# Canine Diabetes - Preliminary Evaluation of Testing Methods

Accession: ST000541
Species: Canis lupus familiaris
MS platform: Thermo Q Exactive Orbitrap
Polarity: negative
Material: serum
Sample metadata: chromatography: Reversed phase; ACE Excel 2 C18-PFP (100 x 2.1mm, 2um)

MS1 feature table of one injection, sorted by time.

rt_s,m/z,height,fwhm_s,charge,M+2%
469,371.0981,9.8e4,2,1,-
469,130.0874,3.6e5,2,1,-
470,305.0336,4.8e5,2,1,4
470,211.0611,2.1e5,2,1,-
470,202.0721,3.4e5,3,1,-
471,271.0852,1.6e5,2,1,40
471,241.1193,7.4e4,2,-,-
471,92.0250,1.4e5,2,-,-
472,261.0072,2.3e5,3,1,4
472,234.9739,1.8e5,2,1,10
473,226.0698,7.5e4,2,-,-
473,183.0662,1.9e5,2,-,-
474,92.0250,1.4e5,5,-,-
474,268.0285,7.5e4,2,-,-
474,401.1813,9.2e4,2,1,-
475,274.0333,7.7e4,2,-,-
476,243.1712,2.3e5,2,1,-
476,178.0509,3.3e5,2,-,-
476,127.0765,9.0e4,2,-,-
476,171.0664,8.0e4,3,-,-
477,261.0073,5.7e5,3,1,5
477,260.0232,9.6e4,2,-,-
478,92.9276,8.0e4,35,-,-
478,215.0327,1.1e5,5,-,-
478,245.0123,7.4e4,3,-,-
479,160.8421,5.7e5,24,-,-
479,162.8391,5.2e5,24,-,-
479,164.8361,1.7e5,25,-,-
479,92.0250,1.3e5,2,-,-
479,157.0506,9.2e4,2,-,-
479,303.0809,8.9e4,2,1,-
479,170.8709,8.5e4,25,-,-
479,230.9964,1.2e5,2,-,-
479,189.0299,2.8e5,2,1,35
479,421.1364,1.1e5,2,1,-
479,216.0488,9.5e4,2,-,-
479,329.0753,8.9e4,3,1,-
479,285.1321,7.4e4,2,-,-
479,261.0290,3.0e5,3,1,-
479,267.0461,1.5e5,2,-,-
479,377.1462,1.3e5,2,1,-
479,329.0165,8.3e4,3,-,-
480,401.1814,1.8e5,2,1,-
481,224.0928,7.2e4,2,-,-
481,218.9967,1.2e5,4,-,-
481,187.0070,1.1e5,4,1,-
481,273.0914,2.2e5,2,1,-
481,297.0049,1.2e5,3,1,-
482,266.8967,1.7e5,3,-,-
482,268.8946,1.6e5,4,1,-
482,92.0250,1.4e5,3,-,-
482,226.0873,8.6e4,2,-,-
483,170.9444,8.5e4,34,-,-
483,240.0853,3.4e5,2,1,-
483,308.0766,1.2e5,2,1,-
483,130.0874,1.2e5,2,-,-
483,302.0557,8.4e4,2,-,-
483,230.0564,7.6e4,2,-,-
483,92.0250,1.5e5,1,-,-
483,164.9570,1.2e5,140,-,-
483,166.0225,8.4e4,6,-,-
483,241.1193,1.4e5,2,1,-
483,197.9632,7.7e4,27,-,-
485,180.9731,4.6e5,140,-,-
485,243.1712,1.0e5,2,-,-
485,203.0826,1.2e5,2,-,-
486,226.0697,3.0e5,2,1,-
486,230.9967,8.1e4,3,-,-
486,167.0384,3.4e5,3,-,-
486,216.0407,1.1e5,2,-,-
486,164.1023,8.7e4,2,-,-
486,259.0718,7.4e4,2,1,-
486,431.1723,3.6e5,1,1,5
486,261.0879,2.1e5,2,1,-
486,361.0128,1.1e5,2,1,-
486,286.0889,1.1e5,2,1,-
486,273.0411,1.0e5,2,1,32
486,515.1245,8.1e4,1,1,-
486,434.1914,7.4e4,2,1,-
486,345.0403,3.1e5,2,1,7
486,251.0592,2.9e5,2,1,34
486,351.0572,2.2e5,2,1,-
486,171.0664,1.4e5,2,-,-
486,127.0765,1.2e5,2,-,-
486,413.0278,9.3e4,2,1,-
486,203.0926,8.5e4,2,-,-
486,230.9558,7.5e4,18,-,-
487,180.0667,1.1e5,2,-,-
487,153.0194,2.6e5,2,1,-
487,129.9758,1.1e5,33,-,-
488,440.2513,1.1e5,2,1,-
488,135.0452,1.2e5,3,-,-
489,215.0922,1.3e5,2,1,-
489,242.9967,4.0e5,3,1,-
489,92.0250,1.4e5,8,-,-
490,281.0600,8.0e4,2,1,-
490,306.1015,1.7e5,3,1,-
491,163.0435,4.6e5,3,-,-
491,196.0615,7.2e4,2,-,-
491,745.8423,1.2e5,2,2,-
492,185.0277,2.8e5,4,-,-
492,79.9564,9.8e4,1,-,-
492,215.0922,9.7e4,2,-,-
493,258.9917,1.1e5,3,-,-
494,302.0556,3.8e5,2,1,-
494,230.0563,3.2e5,2,-,-
494,208.0748,2.8e5,2,1,30
494,308.0727,1.6e5,2,1,-
494,345.2030,2.0e5,1,1,-
494,367.0077,1.4e5,5,-,-
494,297.9706,1.3e5,2,-,-
494,367.1845,1.1e5,1,1,-
494,426.1208,1.1e5,2,1,-
494,370.0429,1.0e5,2,-,-
494,299.9670,8.4e4,2,-,-
494,316.0111,7.7e4,5,-,-
494,407.0893,2.4e5,2,1,-
494,485.0558,4.0e5,3,1,11
494,232.1165,2.0e5,2,1,-
494,323.9794,7.8e4,4,-,-
495,444.0426,1.6e5,2,1,-
495,261.1244,1.3e5,2,-,-
495,409.9476,1.0e5,4,-,-
495,210.9940,9.1e4,6,-,-
495,470.0695,8.5e4,2,1,-
495,466.0246,6.0e5,3,1,11
495,446.9938,4.6e5,3,1,13
495,341.9599,4.5e5,4,-,-
495,269.9608,3.7e5,5,1,37
495,230.0253,3.3e5,4,-,-
495,347.9768,2.1e5,5,-,-
495,132.0448,1.4e5,3,-,-
495,145.0869,1.2e5,3,-,-
495,291.9587,1.0e5,3,-,-
495,79.9566,6.1e5,4,-,-
495,133.9680,1.8e5,101,-,-
495,288.9915,1.8e5,5,1,36
495,74.0239,1.6e5,1,-,-
495,425.0119,1.5e5,3,1,-
495,489.1003,1.4e5,2,1,-
495,151.0758,1.2e5,3,-,-
495,508.1311,1.0e5,2,-,-
495,79.9537,9.6e4,3,-,-
495,360.9909,1.7e5,3,1,-
495,168.8359,1.1e5,3,-,-
495,306.1011,1.1e5,2,-,-
495,158.0823,4.2e5,3,-,-
495,172.8302,1.0e5,4,-,-
495,357.9326,7.5e4,4,-,-
496,158.8467,2.2e5,3,-,-
496,170.8334,1.4e5,4,-,-
496,163.8393,8.4e4,3,-,-
496,427.0581,3.0e5,2,1,-
496,337.9969,7.2e4,2,-,-
496,290.0439,7.1e4,2,-,-
496,322.0243,4.8e5,2,1,-
496,385.1403,4.2e5,2,1,-
496,228.0433,4.2e5,2,1,33
496,74.0240,3.8e5,2,-,-
496,250.0251,3.4e5,2,1,32
496,407.1223,1.7e5,1,1,-
496,390.0121,1.1e5,2,1,-
496,446.0892,1.1e5,2,-,-
496,317.9394,8.6e4,2,-,-
496,328.0411,1.8e5,2,1,-
497,172.8678,1.1e5,6,-,-
497,250.0723,8.6e4,2,1,-
497,230.1030,1.7e5,2,-,-
498,96.9598,7.6e4,6,-,-
499,332.1250,1.3e5,2,1,-
499,263.0229,3.3e5,3,1,4
499,185.0279,9.1e4,4,1,-
499,92.9276,7.3e4,13,-,-
500,288.0989,2.0e5,2,1,-
500,247.1186,1.8e5,3,1,-
500,202.1085,9.7e4,2,-,-
500,325.0897,1.2e5,2,1,7
501,89.0241,2.3e5,106,-,-
501,242.0128,7.5e4,3,-,-
501,487.3055,1.6e5,2,1,36
502,213.9638,1.2e5,4,1,10
502,232.9146,1.0e5,14,-,-
502,225.1131,1.6e5,2,1,-
502,308.1172,1.4e5,2,1,-
503,403.1972,8.2e4,2,1,-
503,543.2808,8.0e4,2,1,-
504,170.9444,8.4e4,13,-,-
504,236.0927,4.8e5,2,1,-
505,119.9470,1.0e5,12,-,-
506,202.1085,1.9e5,2,1,-
506,207.0774,1.5e5,2,1,-
506,164.0718,1.0e5,2,-,-
506,92.0250,1.5e5,16,-,-
506,129.9758,1.0e5,12,-,-
506,302.1145,2.3e5,2,1,-
506,187.0070,1.8e5,3,1,4
507,243.9742,2.6e5,3,1,9
507,187.0975,7.4e4,8,-,-
507,334.0278,2.7e5,2,1,-
507,262.0284,2.2e5,2,1,39
